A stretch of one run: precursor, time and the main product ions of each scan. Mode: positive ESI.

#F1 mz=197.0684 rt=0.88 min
| m/z | rel. int. |
|---|---|
| 69.045 | 3 |
| 82.041 | 3 |
| 91.054 | 4 |
| 95.060 | 3 |
| 105.070 | 4 |
| 106.992 | 2 |
| 107.049 | 3 |
| 112.048 | 5 |
| 123.081 | 8 |
| 125.022 | 3 |
| 140.045 | 100 |
| 141.047 | 10 |
| 143.029 | 3 |
| 151.059 | 2 |
| 182.042 | 11 |
| 197.065 | 15 |

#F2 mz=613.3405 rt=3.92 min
| m/z | rel. int. |
|---|---|
| 120.079 | 3 |
| 123.040 | 7 |
| 129.100 | 4 |
| 136.074 | 5 |
| 137.059 | 5 |
| 164.073 | 8 |
| 181.081 | 4 |
| 209.080 | 10 |
| 211.089 | 3 |
| 213.163 | 4 |
| 214.127 | 4 |
| 283.116 | 5 |
| 293.143 | 3 |
| 295.112 | 5 |
| 297.131 | 4 |
| 307.161 | 6 |
| 309.137 | 4 |
| 311.145 | 7 |
| 313.164 | 5 |
| 329.157 | 8 |
| 341.158 | 14 |
| 345.156 | 5 |
| 353.155 | 5 |
| 357.149 | 4 |
| 369.156 | 7 |
| 370.170 | 4 |
| 592.386 | 7 |
| 613.341 | 100 |

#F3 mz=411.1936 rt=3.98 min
| m/z | rel. int. |
|---|---|
| 109.067 | 3 |
| 111.077 | 2 |
| 120.078 | 4 |
| 136.075 | 7 |
| 164.069 | 3 |
| 170.064 | 2 |
| 179.075 | 2 |
| 198.090 | 12 |
| 200.106 | 6 |
| 208.096 | 2 |
| 209.081 | 7 |
| 214.086 | 16 |
| 215.089 | 4 |
| 226.083 | 5 |
| 228.101 | 4 |
| 240.102 | 3 |
| 242.117 | 9 |
| 243.122 | 2 |
| 251.085 | 2 |
| 258.113 | 14 |
| 259.116 | 3 |
| 267.127 | 3 |
| 286.107 | 57 |
| 287.115 | 100 |
| 288.121 | 11 |
| 393.182 | 10 |
| 394.183 | 3 |
| 409.184 | 2 |

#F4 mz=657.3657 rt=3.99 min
| m/z | rel. int. |
|---|---|
| 86.097 | 4 |
| 123.041 | 4 |
| 137.057 | 3 |
| 157.017 | 3 |
| 183.064 | 3 |
| 197.079 | 3 |
| 209.080 | 7 |
| 229.129 | 2 |
| 267.125 | 4 |
| 323.147 | 3 |
| 327.139 | 3 |
| 329.158 | 7 |
| 337.126 | 4 |
| 337.168 | 2 |
| 339.140 | 4 |
| 340.145 | 2 |
| 341.156 | 10 |
| 341.212 | 3 |
| 342.160 | 3 |
| 345.150 | 3 |
| 355.169 | 3 |
| 357.158 | 3 |
| 363.131 | 2 |
| 385.179 | 2 |
| 397.177 | 3 |
| 399.199 | 3 |
| 654.328 | 3 |
| 657.367 | 100 |

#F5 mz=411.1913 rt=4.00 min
| m/z | rel. int. |
|---|---|
| 86.094 | 3 |
| 120.080 | 3 |
| 123.042 | 4 |
| 136.077 | 9 |
| 150.053 | 3 |
| 164.068 | 5 |
| 198.091 | 17 |
| 200.106 | 3 |
| 209.078 | 7 |
| 211.093 | 3 |
| 214.086 | 20 |
| 215.092 | 4 |
| 223.091 | 4 |
| 226.088 | 3 |
| 227.095 | 3 |
| 228.098 | 5 |
| 237.105 | 3 |
| 242.119 | 9 |
| 243.121 | 4 |
| 251.088 | 4 |
| 258.112 | 10 |
| 259.113 | 3 |
| 265.107 | 3 |
| 286.107 | 80 |
| 287.114 | 100 |
| 288.119 | 20 |
| 393.181 | 11 |
| 394.180 | 4 |

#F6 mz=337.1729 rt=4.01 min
| m/z | rel. int. |
|---|---|
| 97.061 | 4 |
| 99.042 | 7 |
| 105.069 | 4 |
| 116.068 | 5 |
| 121.062 | 7 |
| 121.099 | 5 |
| 123.039 | 5 |
| 123.079 | 15 |
| 124.075 | 10 |
| 126.091 | 5 |
| 135.080 | 4 |
| 136.074 | 25 |
| 157.016 | 4 |
| 163.071 | 4 |
| 164.070 | 100 |
| 165.074 | 13 |
| 182.080 | 21 |
| 192.104 | 4 |
| 193.085 | 5 |
| 209.077 | 12 |
| 226.086 | 9 |
| 233.109 | 6 |
| 234.117 | 4 |
| 249.107 | 4 |
| 249.143 | 4 |
| 263.127 | 4 |
| 283.110 | 5 |
| 319.146 | 5 |

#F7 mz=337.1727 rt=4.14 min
| m/z | rel. int. |
|---|---|
| 94.064 | 2 |
| 96.079 | 2 |
| 120.082 | 2 |
| 121.101 | 2 |
| 123.079 | 5 |
| 124.073 | 15 |
| 129.047 | 2 |
| 130.999 | 2 |
| 136.076 | 30 |
| 137.060 | 2 |
| 137.078 | 5 |
| 149.093 | 2 |
| 161.094 | 3 |
| 163.038 | 3 |
| 164.070 | 100 |
| 165.073 | 9 |
| 182.080 | 19 |
| 197.044 | 2 |
| 203.103 | 2 |
| 209.076 | 3 |
| 212.099 | 2 |
| 239.104 | 2 |
| 257.129 | 4 |
| 279.123 | 2 |
| 279.157 | 2 |
| 285.119 | 5 |
| 303.147 | 3 |
| 335.187 | 3 |

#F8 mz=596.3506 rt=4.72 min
| m/z | rel. int. |
|---|---|
| 123.042 | 1 |
| 123.079 | 1 |
| 137.057 | 2 |
| 209.078 | 1 |
| 271.142 | 2 |
| 284.151 | 1 |
| 285.158 | 2 |
| 301.158 | 1 |
| 325.154 | 1 |
| 343.165 | 46 |
| 344.171 | 100 |
| 345.174 | 53 |
| 346.178 | 8 |
| 466.231 | 1 |
| 467.237 | 3 |
| 468.246 | 11 |
| 469.255 | 12 |
| 470.264 | 13 |
| 471.267 | 3 |
| 593.329 | 21 |
| 594.335 | 10 |
| 596.352 | 3 |

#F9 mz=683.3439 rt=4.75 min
| m/z | rel. int. |
|---|---|
| 123.079 | 5 |
| 137.057 | 4 |
| 164.071 | 5 |
| 181.082 | 4 |
| 195.100 | 6 |
| 208.096 | 5 |
| 209.078 | 4 |
| 237.109 | 5 |
| 251.097 | 4 |
| 255.117 | 4 |
| 265.113 | 5 |
| 271.118 | 4 |
| 309.134 | 5 |
| 339.139 | 4 |
| 341.166 | 3 |
| 365.179 | 4 |
| 367.177 | 4 |
| 369.186 | 6 |
| 379.170 | 4 |
| 397.181 | 5 |
| 430.334 | 4 |
| 435.193 | 100 |
| 436.196 | 32 |
| 437.197 | 7 |
| 488.253 | 5 |
| 559.271 | 6 |
| 560.266 | 6 |
| 683.345 | 48 |

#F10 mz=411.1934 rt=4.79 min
| m/z | rel. int. |
|---|---|
| 107.049 | 7 |
| 138.092 | 3 |
| 150.056 | 3 |
| 166.086 | 4 |
| 191.066 | 2 |
| 208.096 | 2 |
| 209.079 | 4 |
| 214.124 | 5 |
| 217.134 | 3 |
| 223.095 | 5 |
| 231.109 | 3 |
| 232.122 | 2 |
| 237.108 | 2 |
| 242.115 | 10 |
| 243.117 | 3 |
| 243.148 | 5 |
| 244.120 | 19 |
| 245.128 | 56 |
| 246.132 | 12 |
| 258.134 | 10 |
| 259.144 | 11 |
| 270.112 | 3 |
| 286.130 | 13 |
| 287.138 | 100 |
| 288.140 | 16 |
| 304.141 | 5 |
| 305.149 | 26 |
| 306.151 | 4 |

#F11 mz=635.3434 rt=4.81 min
| m/z | rel. int. |
|---|---|
| 123.040 | 2 |
| 299.140 | 2 |
| 301.154 | 3 |
| 329.155 | 2 |
| 343.165 | 3 |
| 344.173 | 3 |
| 348.209 | 4 |
| 357.145 | 6 |
| 358.153 | 3 |
| 386.184 | 3 |
| 387.191 | 100 |
| 388.194 | 23 |
| 389.196 | 3 |
| 406.212 | 3 |
| 421.236 | 3 |
| 447.219 | 2 |
| 464.218 | 27 |
| 465.225 | 31 |
| 466.232 | 28 |
| 467.240 | 14 |
| 468.246 | 9 |
| 510.259 | 14 |
| 511.265 | 13 |
| 512.268 | 3 |
| 589.301 | 19 |
| 590.302 | 7 |
| 591.316 | 6 |
| 593.333 | 2 |

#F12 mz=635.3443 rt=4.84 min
| m/z | rel. int. |
|---|---|
| 299.138 | 2 |
| 301.156 | 1 |
| 313.156 | 2 |
| 348.207 | 4 |
| 349.211 | 1 |
| 357.146 | 6 |
| 358.151 | 4 |
| 359.157 | 2 |
| 386.185 | 4 |
| 387.192 | 100 |
| 388.195 | 25 |
| 389.197 | 4 |
| 392.197 | 2 |
| 405.198 | 1 |
| 406.210 | 2 |
| 421.237 | 3 |
| 422.239 | 1 |
| 464.218 | 18 |
| 465.224 | 19 |
| 466.231 | 11 |
| 467.240 | 3 |
| 468.247 | 1 |
| 510.260 | 14 |
| 511.265 | 13 |
| 512.272 | 3 |
| 589.302 | 10 |
| 590.307 | 3 |
| 591.318 | 2 |

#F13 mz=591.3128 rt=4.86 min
| m/z | rel. int. |
|---|---|
| 123.041 | 14 |
| 137.057 | 7 |
| 169.088 | 5 |
| 181.082 | 7 |
| 197.076 | 7 |
| 209.078 | 8 |
| 223.091 | 5 |
| 239.123 | 5 |
| 255.120 | 8 |
| 269.140 | 4 |
| 271.113 | 5 |
| 299.138 | 6 |
| 301.152 | 5 |
| 309.132 | 4 |
| 311.139 | 4 |
| 329.153 | 8 |
| 339.137 | 5 |
| 343.166 | 100 |
| 344.169 | 25 |
| 345.170 | 5 |
| 406.220 | 5 |
| 464.220 | 21 |
| 465.223 | 11 |
| 466.231 | 21 |
| 467.238 | 10 |
| 468.248 | 5 |
| 589.318 | 12 |
| 591.319 | 27 |

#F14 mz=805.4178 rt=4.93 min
| m/z | rel. int. |
|---|---|
| 137.058 | 4 |
| 180.100 | 10 |
| 209.080 | 8 |
| 255.120 | 4 |
| 267.124 | 6 |
| 272.130 | 5 |
| 301.155 | 6 |
| 303.169 | 67 |
| 304.174 | 18 |
| 343.164 | 30 |
| 344.171 | 8 |
| 409.208 | 5 |
| 415.192 | 4 |
| 419.191 | 4 |
| 466.236 | 5 |
| 467.240 | 6 |
| 468.250 | 21 |
| 469.253 | 10 |
| 560.265 | 4 |
| 574.294 | 4 |
| 589.301 | 15 |
| 590.314 | 4 |
| 591.320 | 100 |
| 592.320 | 34 |
| 593.331 | 10 |
| 594.338 | 9 |
| 699.372 | 4 |
| 805.422 | 12 |

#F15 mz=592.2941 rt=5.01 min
| m/z | rel. int. |
|---|---|
| 97.065 | 17 |
| 123.042 | 15 |
| 137.055 | 15 |
| 139.004 | 9 |
| 181.083 | 10 |
| 195.103 | 9 |
| 197.078 | 18 |
| 255.119 | 9 |
| 255.211 | 22 |
| 277.105 | 9 |
| 279.122 | 9 |
| 323.155 | 9 |
| 343.165 | 100 |
| 344.168 | 22 |
| 387.270 | 10 |
| 394.304 | 10 |
| 434.306 | 19 |
| 464.217 | 25 |
| 465.226 | 23 |
| 466.233 | 23 |
| 467.237 | 19 |
| 485.237 | 19 |
| 514.259 | 23 |
| 532.273 | 60 |
| 533.270 | 16 |
| 534.276 | 11 |
| 589.304 | 10 |
| 592.292 | 39 |

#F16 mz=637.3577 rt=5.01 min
| m/z | rel. int. |
|---|---|
| 123.043 | 7 |
| 197.077 | 5 |
| 209.077 | 6 |
| 299.137 | 11 |
| 301.153 | 7 |
| 333.182 | 5 |
| 343.165 | 8 |
| 344.173 | 7 |
| 348.207 | 13 |
| 357.143 | 7 |
| 387.191 | 100 |
| 388.196 | 23 |
| 389.193 | 5 |
| 392.200 | 6 |
| 406.215 | 8 |
| 421.236 | 11 |
| 464.217 | 63 |
| 465.225 | 65 |
| 466.233 | 85 |
| 467.237 | 53 |
| 468.247 | 28 |
| 469.251 | 10 |
| 510.256 | 12 |
| 511.266 | 7 |
| 589.302 | 47 |
| 590.303 | 18 |
| 591.318 | 26 |
| 592.322 | 7 |

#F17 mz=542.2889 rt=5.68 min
| m/z | rel. int. |
|---|---|
| 95.084 | 3 |
| 103.038 | 5 |
| 123.041 | 8 |
| 123.079 | 3 |
| 137.056 | 3 |
| 139.075 | 3 |
| 162.112 | 100 |
| 163.116 | 4 |
| 181.084 | 4 |
| 183.062 | 3 |
| 197.077 | 4 |
| 207.100 | 3 |
| 209.076 | 4 |
| 237.110 | 4 |
| 267.124 | 4 |
| 279.116 | 3 |
| 293.139 | 3 |
| 295.116 | 3 |
| 297.128 | 3 |
| 339.176 | 3 |
| 341.157 | 3 |
| 362.225 | 5 |
| 377.245 | 3 |
| 381.187 | 5 |
| 420.227 | 13 |
| 421.238 | 11 |
| 422.240 | 3 |
| 483.215 | 11 |

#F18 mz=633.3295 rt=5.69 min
| m/z | rel. int. |
|---|---|
| 97.063 | 2 |
| 123.041 | 4 |
| 137.057 | 3 |
| 139.075 | 3 |
| 181.082 | 4 |
| 195.100 | 5 |
| 197.076 | 4 |
| 209.078 | 3 |
| 255.119 | 7 |
| 255.147 | 5 |
| 299.140 | 67 |
| 300.142 | 10 |
| 301.152 | 4 |
| 325.156 | 2 |
| 329.157 | 3 |
| 385.182 | 3 |
| 431.275 | 3 |
| 452.222 | 7 |
| 462.201 | 5 |
| 463.205 | 3 |
| 480.212 | 19 |
| 481.216 | 5 |
| 508.245 | 65 |
| 509.248 | 28 |
| 510.252 | 8 |
| 587.286 | 100 |
| 588.289 | 36 |
| 589.290 | 8 |

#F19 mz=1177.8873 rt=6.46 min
| m/z | rel. int. |
|---|---|
| 339.268 | 6 |
| 340.273 | 1 |
| 357.279 | 100 |
| 358.282 | 26 |
| 359.285 | 4 |
| 375.289 | 18 |
| 376.293 | 5 |
| 393.299 | 2 |
| 767.581 | 2 |
| 768.584 | 1 |
| 785.592 | 14 |
| 786.597 | 8 |
| 787.599 | 2 |

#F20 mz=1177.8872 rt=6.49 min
| m/z | rel. int. |
|---|---|
| 339.268 | 6 |
| 340.273 | 1 |
| 355.265 | 1 |
| 357.279 | 100 |
| 358.282 | 24 |
| 359.284 | 3 |
| 373.277 | 2 |
| 375.289 | 17 |
| 376.292 | 4 |
| 393.300 | 2 |
| 767.583 | 2 |
| 768.584 | 1 |
| 785.592 | 12 |
| 786.594 | 6 |
| 787.598 | 1 |

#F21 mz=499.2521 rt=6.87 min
| m/z | rel. int. |
|---|---|
| 93.069 | 5 |
| 95.085 | 5 |
| 109.064 | 6 |
| 121.102 | 5 |
| 123.042 | 20 |
| 123.078 | 10 |
| 125.001 | 9 |
| 137.057 | 7 |
| 153.093 | 5 |
| 163.072 | 6 |
| 177.089 | 5 |
| 179.103 | 6 |
| 181.083 | 18 |
| 184.072 | 100 |
| 185.074 | 5 |
| 195.098 | 7 |
| 197.078 | 10 |
| 209.079 | 11 |
| 223.093 | 8 |
| 237.108 | 11 |
| 251.126 | 6 |
| 253.139 | 5 |
| 255.120 | 7 |
| 295.155 | 6 |
| 311.143 | 5 |
| 313.271 | 32 |
| 329.159 | 5 |
| 499.250 | 6 |

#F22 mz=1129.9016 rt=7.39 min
| m/z | rel. int. |
|---|---|
| 135.116 | 1 |
| 149.132 | 2 |
| 163.148 | 2 |
| 169.122 | 2 |
| 177.163 | 2 |
| 181.122 | 1 |
| 191.179 | 1 |
| 195.138 | 3 |
| 205.195 | 1 |
| 209.153 | 2 |
| 223.169 | 2 |
| 235.168 | 1 |
| 237.185 | 2 |
| 245.227 | 2 |
| 249.184 | 3 |
| 263.201 | 3 |
| 277.216 | 2 |
| 323.273 | 5 |
| 324.277 | 1 |
| 341.284 | 13 |
| 342.287 | 4 |
| 359.294 | 100 |
| 360.298 | 25 |
| 361.301 | 3 |
| 699.573 | 2 |
| 735.591 | 2 |
| 753.601 | 1 |

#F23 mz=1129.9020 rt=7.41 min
| m/z | rel. int. |
|---|---|
| 135.116 | 2 |
| 149.133 | 3 |
| 163.148 | 4 |
| 169.122 | 3 |
| 177.164 | 3 |
| 181.086 | 1 |
| 191.178 | 1 |
| 195.136 | 4 |
| 205.158 | 2 |
| 205.194 | 2 |
| 209.152 | 3 |
| 223.169 | 4 |
| 231.212 | 1 |
| 235.167 | 2 |
| 237.185 | 2 |
| 245.229 | 2 |
| 249.186 | 3 |
| 263.201 | 4 |
| 277.216 | 2 |
| 323.274 | 2 |
| 324.277 | 2 |
| 341.283 | 15 |
| 342.287 | 2 |
| 359.295 | 100 |
| 360.298 | 25 |
| 361.299 | 3 |
| 622.027 | 1 |
| 699.570 | 2 |

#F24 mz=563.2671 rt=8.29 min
| m/z | rel. int. |
|---|---|
| 95.084 | 4 |
| 99.044 | 5 |
| 101.061 | 5 |
| 109.064 | 5 |
| 109.101 | 4 |
| 123.041 | 11 |
| 123.082 | 5 |
| 139.075 | 5 |
| 169.084 | 5 |
| 193.083 | 7 |
| 195.098 | 5 |
| 197.078 | 6 |
| 209.075 | 7 |
| 211.091 | 5 |
| 221.115 | 6 |
| 223.092 | 4 |
| 237.113 | 4 |
| 267.123 | 5 |
| 271.118 | 5 |
| 277.176 | 4 |
| 282.281 | 4 |
| 283.114 | 4 |
| 295.118 | 4 |
| 329.156 | 5 |
| 504.260 | 5 |
| 561.321 | 5 |
| 561.408 | 6 |
| 563.265 | 100 |

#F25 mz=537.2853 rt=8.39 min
| m/z | rel. int. |
|---|---|
| 97.064 | 2 |
| 123.041 | 3 |
| 123.080 | 4 |
| 181.084 | 2 |
| 193.083 | 2 |
| 209.076 | 2 |
| 237.110 | 2 |
| 295.116 | 2 |
| 295.149 | 1 |
| 307.109 | 1 |
| 363.169 | 2 |
| 421.240 | 1 |
| 422.246 | 3 |
| 436.263 | 2 |
| 437.271 | 10 |
| 438.273 | 2 |
| 449.234 | 2 |
| 464.252 | 1 |
| 465.304 | 1 |
| 494.267 | 2 |
| 508.247 | 3 |
| 509.291 | 36 |
| 510.293 | 11 |
| 511.303 | 2 |
| 522.262 | 5 |
| 523.264 | 2 |
| 535.276 | 2 |
| 537.286 | 100 |

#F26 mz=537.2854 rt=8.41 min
| m/z | rel. int. |
|---|---|
| 123.040 | 5 |
| 123.079 | 3 |
| 137.056 | 2 |
| 179.105 | 2 |
| 181.080 | 2 |
| 237.109 | 2 |
| 265.102 | 2 |
| 295.113 | 2 |
| 295.154 | 2 |
| 307.109 | 2 |
| 307.151 | 2 |
| 363.172 | 3 |
| 407.214 | 2 |
| 422.245 | 3 |
| 423.252 | 2 |
| 436.264 | 3 |
| 437.270 | 12 |
| 438.272 | 4 |
| 449.235 | 3 |
| 493.222 | 2 |
| 494.266 | 3 |
| 508.245 | 3 |
| 509.292 | 33 |
| 510.296 | 11 |
| 511.298 | 3 |
| 522.263 | 8 |
| 535.277 | 2 |
| 537.286 | 100 |

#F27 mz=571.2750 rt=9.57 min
| m/z | rel. int. |
|---|---|
| 107.085 | 44 |
| 119.085 | 100 |
| 121.100 | 60 |
| 123.041 | 85 |
| 123.080 | 57 |
| 131.085 | 42 |
| 133.100 | 67 |
| 135.115 | 42 |
| 145.100 | 100 |
| 147.116 | 58 |
| 157.101 | 82 |
| 159.118 | 58 |
| 171.116 | 79 |
| 173.131 | 58 |
| 181.083 | 49 |
| 183.117 | 54 |
| 185.132 | 56 |
| 197.133 | 52 |
| 209.078 | 43 |
| 209.132 | 65 |
| 211.148 | 47 |
| 221.115 | 44 |
| 223.147 | 43 |
| 255.118 | 45 |
| 267.120 | 40 |
| 313.162 | 54 |
| 329.157 | 60 |
| 338.259 | 62 |

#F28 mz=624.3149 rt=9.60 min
| m/z | rel. int. |
|---|---|
| 331.953 | 1 |
| 393.971 | 2 |
| 413.977 | 1 |
| 415.972 | 2 |
| 455.987 | 2 |
| 459.219 | 1 |
| 460.226 | 2 |
| 461.233 | 3 |
| 475.993 | 2 |
| 477.989 | 5 |
| 533.255 | 2 |
| 540.006 | 12 |
| 541.009 | 1 |
| 558.017 | 4 |
| 561.286 | 26 |
| 562.290 | 12 |
| 563.293 | 2 |
| 593.278 | 3 |
| 594.282 | 1 |
| 621.307 | 82 |
| 622.029 | 100 |
| 622.311 | 43 |
| 624.316 | 2 |

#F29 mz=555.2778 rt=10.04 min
| m/z | rel. int. |
|---|---|
| 97.065 | 35 |
| 113.058 | 39 |
| 121.062 | 37 |
| 123.040 | 100 |
| 123.080 | 100 |
| 124.085 | 38 |
| 137.057 | 54 |
| 139.075 | 36 |
| 163.074 | 41 |
| 177.090 | 41 |
| 179.107 | 39 |
| 181.084 | 74 |
| 193.083 | 46 |
| 195.098 | 58 |
| 197.078 | 53 |
| 209.078 | 68 |
| 223.094 | 48 |
| 235.130 | 45 |
| 237.110 | 58 |
| 251.124 | 61 |
| 253.142 | 39 |
| 255.119 | 46 |
| 283.116 | 40 |
| 295.115 | 37 |
| 295.152 | 46 |
| 311.146 | 55 |
| 313.162 | 46 |
| 553.298 | 38 |

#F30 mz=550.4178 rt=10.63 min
| m/z | rel. int. |
|---|---|
| 95.084 | 57 |
| 97.065 | 49 |
| 107.084 | 39 |
| 109.101 | 78 |
| 119.084 | 43 |
| 121.100 | 78 |
| 123.041 | 74 |
| 123.081 | 87 |
| 124.085 | 72 |
| 131.084 | 64 |
| 133.102 | 47 |
| 137.095 | 66 |
| 145.101 | 98 |
| 147.117 | 56 |
| 149.132 | 40 |
| 151.149 | 39 |
| 157.101 | 77 |
| 159.117 | 87 |
| 169.087 | 45 |
| 171.116 | 88 |
| 173.132 | 100 |
| 183.116 | 46 |
| 185.131 | 42 |
| 193.082 | 44 |
| 197.131 | 56 |
| 209.077 | 40 |
| 262.252 | 48 |
| 536.506 | 42 |

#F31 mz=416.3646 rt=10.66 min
| m/z | rel. int. |
|---|---|
| 95.085 | 2 |
| 97.063 | 2 |
| 107.085 | 2 |
| 111.080 | 2 |
| 113.059 | 2 |
| 119.085 | 2 |
| 122.072 | 3 |
| 123.042 | 2 |
| 123.079 | 9 |
| 135.080 | 3 |
| 137.057 | 2 |
| 138.067 | 2 |
| 149.095 | 2 |
| 150.067 | 30 |
| 151.075 | 100 |
| 152.081 | 17 |
| 153.087 | 3 |
| 163.077 | 2 |
| 163.110 | 2 |
| 164.083 | 3 |
| 165.090 | 3 |
| 169.084 | 2 |
| 177.090 | 6 |
| 191.106 | 31 |
| 192.112 | 4 |
| 205.123 | 2 |
| 206.126 | 2 |
| 416.365 | 30 |

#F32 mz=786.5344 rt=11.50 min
| m/z | rel. int. |
|---|---|
| 123.042 | 4 |
| 123.081 | 5 |
| 124.086 | 100 |
| 125.058 | 4 |
| 125.089 | 9 |
| 139.074 | 4 |
| 181.083 | 5 |
| 195.098 | 5 |
| 197.078 | 4 |
| 209.077 | 4 |
| 235.129 | 3 |
| 237.109 | 3 |
| 255.121 | 6 |
| 425.212 | 4 |
| 439.205 | 7 |
| 495.266 | 33 |
| 496.272 | 10 |
| 497.269 | 3 |
| 551.327 | 49 |
| 552.333 | 19 |
| 553.332 | 4 |
| 607.393 | 52 |
| 608.395 | 21 |
| 609.401 | 5 |
| 663.454 | 42 |
| 664.456 | 21 |
| 665.457 | 4 |
| 783.650 | 3 |

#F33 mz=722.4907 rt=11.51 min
| m/z | rel. int. |
|---|---|
| 97.064 | 2 |
| 99.043 | 2 |
| 113.059 | 2 |
| 123.080 | 3 |
| 124.084 | 2 |
| 137.057 | 2 |
| 139.074 | 2 |
| 255.120 | 2 |
| 329.154 | 2 |
| 383.142 | 3 |
| 387.196 | 2 |
| 403.198 | 2 |
| 439.205 | 17 |
| 440.210 | 5 |
| 495.266 | 85 |
| 496.269 | 30 |
| 497.275 | 6 |
| 551.329 | 100 |
| 552.332 | 36 |
| 553.337 | 6 |
| 607.392 | 85 |
| 608.394 | 33 |
| 609.395 | 8 |
| 663.455 | 61 |
| 664.457 | 25 |
| 665.462 | 7 |
| 685.439 | 15 |
| 686.438 | 5 |

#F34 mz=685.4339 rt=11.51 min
| m/z | rel. int. |
|---|---|
| 97.064 | 4 |
| 109.103 | 2 |
| 123.042 | 3 |
| 123.081 | 4 |
| 124.088 | 3 |
| 137.056 | 3 |
| 137.096 | 3 |
| 139.075 | 2 |
| 181.082 | 4 |
| 193.086 | 2 |
| 195.100 | 3 |
| 197.079 | 2 |
| 209.077 | 3 |
| 235.132 | 2 |
| 237.112 | 2 |
| 251.124 | 3 |
| 255.122 | 3 |
| 311.147 | 2 |
| 313.166 | 2 |
| 329.156 | 6 |
| 341.159 | 3 |
| 369.190 | 4 |
| 381.188 | 2 |
| 385.183 | 3 |
| 387.199 | 4 |
| 399.198 | 2 |
| 683.362 | 2 |
| 685.435 | 100 |

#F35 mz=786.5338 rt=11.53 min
| m/z | rel. int. |
|---|---|
| 122.095 | 4 |
| 123.042 | 3 |
| 123.081 | 2 |
| 124.086 | 100 |
| 125.059 | 2 |
| 125.089 | 8 |
| 137.057 | 3 |
| 181.083 | 2 |
| 193.082 | 2 |
| 195.100 | 2 |
| 197.079 | 3 |
| 255.121 | 3 |
| 387.199 | 2 |
| 425.217 | 2 |
| 439.203 | 7 |
| 440.207 | 3 |
| 495.266 | 32 |
| 496.269 | 12 |
| 497.270 | 2 |
| 551.328 | 41 |
| 552.334 | 18 |
| 553.335 | 4 |
| 607.391 | 41 |
| 608.397 | 18 |
| 609.398 | 4 |
| 663.454 | 34 |
| 664.458 | 18 |
| 665.462 | 5 |

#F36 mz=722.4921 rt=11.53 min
| m/z | rel. int. |
|---|---|
| 97.063 | 1 |
| 123.081 | 2 |
| 124.083 | 1 |
| 137.094 | 1 |
| 181.084 | 1 |
| 209.078 | 1 |
| 329.156 | 1 |
| 383.142 | 2 |
| 399.198 | 1 |
| 415.200 | 1 |
| 439.202 | 15 |
| 440.206 | 4 |
| 495.267 | 85 |
| 496.270 | 25 |
| 497.277 | 5 |
| 551.329 | 100 |
| 552.331 | 36 |
| 553.337 | 8 |
| 607.392 | 89 |
| 608.395 | 41 |
| 609.398 | 7 |
| 663.455 | 57 |
| 664.457 | 31 |
| 665.458 | 6 |
| 685.435 | 18 |
| 686.437 | 3 |

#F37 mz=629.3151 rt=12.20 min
| m/z | rel. int. |
|---|---|
| 123.041 | 41 |
| 137.057 | 38 |
| 181.083 | 29 |
| 183.063 | 34 |
| 195.099 | 27 |
| 197.079 | 31 |
| 209.076 | 27 |
| 223.094 | 16 |
| 235.131 | 14 |
| 237.110 | 14 |
| 239.090 | 12 |
| 239.126 | 13 |
| 255.120 | 35 |
| 269.135 | 12 |
| 295.149 | 14 |
| 309.132 | 13 |
| 311.149 | 19 |
| 313.160 | 23 |
| 314.163 | 13 |
| 323.146 | 23 |
| 325.161 | 18 |
| 327.141 | 15 |
| 329.156 | 100 |
| 337.162 | 13 |
| 341.159 | 22 |
| 343.172 | 15 |
| 357.151 | 15 |
| 369.187 | 14 |

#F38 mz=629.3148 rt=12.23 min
| m/z | rel. int. |
|---|---|
| 123.042 | 83 |
| 137.056 | 36 |
| 181.085 | 44 |
| 183.062 | 41 |
| 193.082 | 23 |
| 195.099 | 28 |
| 197.077 | 49 |
| 209.077 | 32 |
| 211.094 | 23 |
| 223.094 | 22 |
| 237.110 | 38 |
| 251.126 | 28 |
| 253.104 | 20 |
| 255.121 | 46 |
| 267.123 | 26 |
| 283.117 | 20 |
| 295.115 | 19 |
| 309.129 | 19 |
| 311.148 | 31 |
| 313.160 | 44 |
| 323.145 | 31 |
| 325.165 | 27 |
| 329.156 | 100 |
| 330.162 | 19 |
| 341.154 | 25 |
| 387.199 | 25 |
| 627.311 | 21 |
| 629.313 | 20 |

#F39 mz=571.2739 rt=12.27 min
| m/z | rel. int. |
|---|---|
| 123.041 | 100 |
| 137.056 | 38 |
| 163.072 | 20 |
| 165.051 | 26 |
| 177.086 | 19 |
| 179.104 | 25 |
| 181.084 | 56 |
| 183.062 | 26 |
| 195.099 | 45 |
| 197.079 | 64 |
| 207.099 | 25 |
| 209.080 | 47 |
| 211.092 | 24 |
| 223.092 | 28 |
| 235.130 | 22 |
| 237.111 | 32 |
| 251.125 | 27 |
| 255.119 | 48 |
| 267.122 | 29 |
| 295.152 | 38 |
| 297.130 | 23 |
| 311.148 | 22 |
| 313.161 | 51 |
| 325.163 | 23 |
| 329.158 | 88 |
| 441.205 | 21 |
| 569.295 | 24 |
| 571.268 | 21 |

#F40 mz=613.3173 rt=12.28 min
| m/z | rel. int. |
|---|---|
| 123.041 | 81 |
| 137.058 | 40 |
| 177.088 | 29 |
| 181.083 | 44 |
| 193.082 | 46 |
| 195.098 | 32 |
| 209.080 | 37 |
| 211.093 | 30 |
| 223.096 | 33 |
| 235.129 | 30 |
| 237.110 | 30 |
| 251.125 | 32 |
| 253.104 | 38 |
| 255.119 | 49 |
| 267.117 | 32 |
| 281.139 | 24 |
| 295.149 | 45 |
| 307.151 | 32 |
| 309.128 | 34 |
| 309.168 | 24 |
| 311.146 | 47 |
| 313.162 | 73 |
| 323.147 | 24 |
| 325.162 | 39 |
| 329.158 | 100 |
| 341.154 | 48 |
| 369.191 | 26 |
| 613.318 | 27 |

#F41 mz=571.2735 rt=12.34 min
| m/z | rel. int. |
|---|---|
| 121.062 | 15 |
| 123.042 | 60 |
| 124.086 | 16 |
| 137.057 | 45 |
| 179.068 | 15 |
| 181.083 | 42 |
| 183.062 | 19 |
| 193.083 | 26 |
| 195.098 | 42 |
| 197.078 | 60 |
| 207.099 | 16 |
| 209.079 | 41 |
| 211.093 | 17 |
| 223.095 | 24 |
| 237.109 | 30 |
| 253.106 | 16 |
| 255.120 | 50 |
| 265.104 | 16 |
| 265.143 | 15 |
| 267.118 | 33 |
| 283.115 | 19 |
| 297.130 | 19 |
| 311.144 | 20 |
| 313.162 | 29 |
| 323.145 | 16 |
| 325.161 | 25 |
| 329.158 | 100 |
| 569.290 | 24 |

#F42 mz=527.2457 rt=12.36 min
| m/z | rel. int. |
|---|---|
| 123.041 | 75 |
| 124.087 | 30 |
| 137.056 | 32 |
| 165.050 | 17 |
| 177.088 | 19 |
| 179.103 | 19 |
| 181.082 | 55 |
| 193.083 | 29 |
| 195.099 | 28 |
| 197.079 | 36 |
| 209.078 | 100 |
| 221.114 | 25 |
| 235.131 | 32 |
| 237.109 | 33 |
| 239.090 | 23 |
| 251.126 | 28 |
| 253.103 | 21 |
| 255.119 | 17 |
| 265.104 | 29 |
| 267.120 | 35 |
| 279.120 | 16 |
| 281.136 | 17 |
| 283.114 | 19 |
| 295.155 | 17 |
| 313.163 | 18 |
| 525.263 | 20 |
| 525.302 | 29 |
| 527.252 | 22 |

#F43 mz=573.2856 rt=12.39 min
| m/z | rel. int. |
|---|---|
| 123.041 | 72 |
| 137.055 | 38 |
| 163.071 | 18 |
| 177.091 | 19 |
| 181.084 | 62 |
| 183.062 | 19 |
| 193.082 | 25 |
| 195.098 | 46 |
| 197.077 | 46 |
| 209.079 | 21 |
| 211.093 | 25 |
| 235.129 | 29 |
| 237.109 | 34 |
| 253.104 | 27 |
| 253.144 | 29 |
| 255.120 | 53 |
| 267.120 | 23 |
| 269.134 | 19 |
| 279.122 | 18 |
| 295.151 | 27 |
| 313.161 | 54 |
| 325.165 | 24 |
| 327.176 | 20 |
| 329.156 | 100 |
| 330.164 | 24 |
| 355.171 | 20 |
| 571.504 | 20 |
| 573.294 | 23 |

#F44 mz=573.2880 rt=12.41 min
| m/z | rel. int. |
|---|---|
| 123.040 | 90 |
| 137.057 | 34 |
| 165.053 | 15 |
| 177.087 | 16 |
| 179.069 | 15 |
| 181.083 | 57 |
| 183.061 | 33 |
| 193.084 | 16 |
| 195.099 | 44 |
| 197.078 | 44 |
| 209.078 | 29 |
| 211.093 | 18 |
| 223.093 | 28 |
| 235.133 | 16 |
| 237.108 | 27 |
| 251.125 | 15 |
| 253.142 | 18 |
| 255.119 | 46 |
| 267.118 | 18 |
| 313.163 | 37 |
| 323.146 | 15 |
| 325.162 | 17 |
| 329.156 | 100 |
| 341.157 | 28 |
| 571.302 | 19 |
| 571.468 | 28 |
| 571.502 | 25 |
| 573.291 | 36 |

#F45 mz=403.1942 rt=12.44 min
| m/z | rel. int. |
|---|---|
| 107.084 | 7 |
| 121.065 | 8 |
| 123.042 | 54 |
| 123.080 | 12 |
| 125.020 | 17 |
| 137.057 | 44 |
| 138.063 | 12 |
| 179.071 | 16 |
| 181.083 | 21 |
| 183.062 | 32 |
| 195.097 | 19 |
| 197.078 | 34 |
| 197.111 | 7 |
| 211.094 | 16 |
| 219.102 | 8 |
| 225.073 | 8 |
| 255.121 | 100 |
| 269.135 | 11 |
| 271.111 | 11 |
| 291.156 | 7 |
| 313.164 | 7 |
| 317.182 | 9 |
| 317.242 | 14 |
| 329.160 | 13 |
| 371.167 | 8 |
| 401.218 | 12 |
| 401.296 | 16 |
| 403.198 | 36 |

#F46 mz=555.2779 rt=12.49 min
| m/z | rel. int. |
|---|---|
| 123.041 | 100 |
| 137.056 | 40 |
| 177.088 | 28 |
| 179.068 | 24 |
| 181.084 | 74 |
| 183.063 | 29 |
| 193.082 | 24 |
| 195.099 | 53 |
| 197.077 | 41 |
| 209.078 | 58 |
| 223.094 | 43 |
| 235.131 | 37 |
| 237.109 | 40 |
| 251.124 | 33 |
| 253.105 | 29 |
| 255.121 | 46 |
| 267.120 | 26 |
| 269.137 | 26 |
| 279.120 | 22 |
| 293.137 | 26 |
| 293.171 | 28 |
| 295.115 | 28 |
| 295.152 | 39 |
| 311.148 | 24 |
| 313.164 | 24 |
| 329.155 | 27 |
| 553.296 | 37 |
| 555.277 | 39 |

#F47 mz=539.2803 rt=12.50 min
| m/z | rel. int. |
|---|---|
| 121.062 | 19 |
| 123.041 | 100 |
| 137.057 | 27 |
| 153.053 | 21 |
| 179.068 | 28 |
| 181.082 | 56 |
| 193.083 | 44 |
| 195.099 | 36 |
| 197.077 | 23 |
| 209.079 | 19 |
| 223.095 | 24 |
| 235.129 | 31 |
| 237.111 | 23 |
| 251.127 | 19 |
| 255.119 | 21 |
| 267.118 | 23 |
| 277.140 | 21 |
| 281.135 | 24 |
| 282.278 | 24 |
| 293.134 | 21 |
| 295.113 | 33 |
| 295.150 | 42 |
| 309.165 | 29 |
| 335.182 | 24 |
| 351.178 | 21 |
| 537.260 | 32 |
| 537.298 | 23 |
| 539.280 | 34 |

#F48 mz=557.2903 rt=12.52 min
| m/z | rel. int. |
|---|---|
| 123.041 | 100 |
| 137.057 | 43 |
| 177.089 | 21 |
| 179.067 | 24 |
| 181.083 | 67 |
| 183.062 | 32 |
| 193.082 | 23 |
| 195.099 | 60 |
| 197.078 | 46 |
| 207.101 | 18 |
| 209.078 | 43 |
| 223.093 | 33 |
| 235.130 | 29 |
| 237.109 | 42 |
| 251.126 | 23 |
| 253.105 | 21 |
| 255.118 | 52 |
| 267.122 | 23 |
| 269.135 | 18 |
| 281.136 | 19 |
| 295.152 | 34 |
| 297.132 | 24 |
| 309.130 | 19 |
| 311.146 | 22 |
| 313.162 | 26 |
| 329.159 | 21 |
| 555.280 | 23 |
| 557.294 | 35 |

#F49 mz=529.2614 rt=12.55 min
| m/z | rel. int. |
|---|---|
| 123.042 | 100 |
| 137.055 | 35 |
| 165.052 | 22 |
| 179.067 | 32 |
| 179.104 | 21 |
| 181.083 | 73 |
| 183.065 | 19 |
| 195.100 | 28 |
| 197.077 | 59 |
| 207.098 | 29 |
| 209.079 | 64 |
| 211.092 | 24 |
| 221.113 | 21 |
| 223.093 | 27 |
| 235.131 | 19 |
| 237.148 | 19 |
| 239.089 | 22 |
| 255.119 | 52 |
| 267.119 | 54 |
| 271.116 | 20 |
| 283.111 | 24 |
| 309.131 | 18 |
| 309.164 | 20 |
| 311.150 | 18 |
| 325.162 | 21 |
| 329.160 | 27 |
| 339.179 | 18 |
| 527.288 | 20 |

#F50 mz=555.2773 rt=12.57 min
| m/z | rel. int. |
|---|---|
| 123.042 | 100 |
| 137.057 | 39 |
| 163.072 | 18 |
| 177.089 | 26 |
| 179.067 | 20 |
| 179.104 | 22 |
| 181.083 | 74 |
| 193.085 | 21 |
| 195.099 | 46 |
| 197.079 | 33 |
| 209.078 | 52 |
| 221.115 | 20 |
| 223.092 | 19 |
| 235.127 | 21 |
| 237.109 | 42 |
| 239.088 | 18 |
| 251.126 | 30 |
| 253.107 | 26 |
| 255.120 | 39 |
| 267.121 | 34 |
| 283.115 | 17 |
| 295.149 | 30 |
| 309.131 | 20 |
| 311.146 | 29 |
| 313.162 | 27 |
| 329.157 | 19 |
| 553.289 | 28 |
| 555.279 | 17 |

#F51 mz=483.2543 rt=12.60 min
| m/z | rel. int. |
|---|---|
| 121.061 | 21 |
| 123.041 | 100 |
| 137.058 | 33 |
| 177.090 | 20 |
| 179.069 | 28 |
| 179.104 | 29 |
| 181.083 | 51 |
| 183.061 | 26 |
| 193.083 | 30 |
| 195.098 | 31 |
| 197.078 | 22 |
| 209.078 | 44 |
| 223.094 | 20 |
| 235.129 | 40 |
| 237.108 | 43 |
| 253.141 | 25 |
| 255.120 | 31 |
| 265.102 | 18 |
| 267.121 | 22 |
| 277.143 | 23 |
| 291.156 | 20 |
| 293.135 | 18 |
| 293.172 | 20 |
| 295.149 | 31 |
| 351.179 | 18 |
| 353.189 | 21 |
| 481.242 | 24 |
| 483.250 | 26 |

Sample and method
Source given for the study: Homo sapiens
Mass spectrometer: maXis
Sample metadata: extract: ethanol; method: C18 RP-UHPLC, positive polarity, Bruker maXis Impact
Project: CIAO C18-LC-MS/MS Positive Polarity
